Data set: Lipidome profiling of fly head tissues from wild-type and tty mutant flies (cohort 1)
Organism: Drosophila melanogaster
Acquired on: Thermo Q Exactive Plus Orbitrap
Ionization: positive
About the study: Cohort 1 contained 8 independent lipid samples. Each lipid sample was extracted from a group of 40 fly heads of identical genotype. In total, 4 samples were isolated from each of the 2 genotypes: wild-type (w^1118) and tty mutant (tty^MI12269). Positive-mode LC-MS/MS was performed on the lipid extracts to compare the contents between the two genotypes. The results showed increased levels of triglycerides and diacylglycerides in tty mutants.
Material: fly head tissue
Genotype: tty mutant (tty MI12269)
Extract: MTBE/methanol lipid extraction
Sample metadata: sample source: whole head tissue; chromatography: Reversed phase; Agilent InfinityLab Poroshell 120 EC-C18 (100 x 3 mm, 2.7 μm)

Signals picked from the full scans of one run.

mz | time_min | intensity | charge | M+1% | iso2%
459.165 | 6.48 | 7.2e5 | 1 | 25 | 4
476.192 | 6.48 | 6.9e5 | 1 | 25 | 4
425.157 | 6.55 | 8.9e5 | 1 | 27 | 4
404.206 | 6.62 | 1.4e7 | - | - | -
393.286 | 6.62 | 8.3e6 | 1 | 23 | 2
477.380 | 6.62 | 6.3e6 | 1 | 28 | -
463.364 | 6.62 | 4.1e6 | 1 | 25 | 4
388.183 | 6.62 | 3.6e6 | - | - | -
376.259 | 6.62 | 3.1e6 | 1 | 22 | 3
474.285 | 6.62 | 2.5e6 | 1 | 29 | -
409.162 | 6.62 | 1.5e6 | - | - | -
488.300 | 6.62 | 1.0e6 | - | - | -
387.180 | 6.66 | 1.5e7 | - | - | -
405.210 | 6.66 | 3.5e6 | 1 | 12 | -
432.238 | 6.67 | 3.5e6 | 1 | 26 | 4
319.186 | 6.74 | 9.4e5 | 1 | 15 | -
315.123 | 7.38 | 7.1e5 | - | - | -
458.181 | 7.42 | 3.3e6 | 1 | 27 | -
301.285 | 7.42 | 8.4e5 | 1 | 20 | 2
624.208 | 7.42 | 7.4e5 | - | - | -
463.136 | 7.42 | 7.2e5 | 1 | 27 | 4
392.254 | 7.54 | 1.0e6 | 1 | 22 | 3
493.375 | 7.54 | 9.3e5 | 1 | 29 | 4
387.193 | 7.71 | 6.0e6 | 1 | 21 | 2
409.175 | 7.71 | 8.8e5 | 1 | 20 | 3
404.220 | 7.73 | 7.6e5 | 1 | 21 | -
617.180 | 7.81 | 7.6e5 | - | - | -
616.177 | 7.85 | 1.9e6 | - | - | -
316.321 | 7.94 | 1.6e6 | 1 | 20 | 2
313.321 | 8.01 | 1.6e6 | - | - | -
430.888 | 8.08 | 2.9e6 | 1 | 10 | 76
428.891 | 8.08 | 1.5e6 | 1 | 11 | -
434.882 | 8.08 | 9.6e5 | - | - | -
447.915 | 8.12 | 8.6e5 | 1 | 10 | 80
796.541 | 8.13 | 1.1e6 | 1 | 48 | 11
752.515 | 8.19 | 1.6e6 | 1 | 43 | 11
444.274 | 8.19 | 8.4e5 | 1 | 29 | 4
388.212 | 8.19 | 8.2e5 | 1 | 26 | 3
343.154 | 8.20 | 5.0e6 | 1 | 23 | -
360.180 | 8.20 | 2.1e6 | 1 | 22 | 3
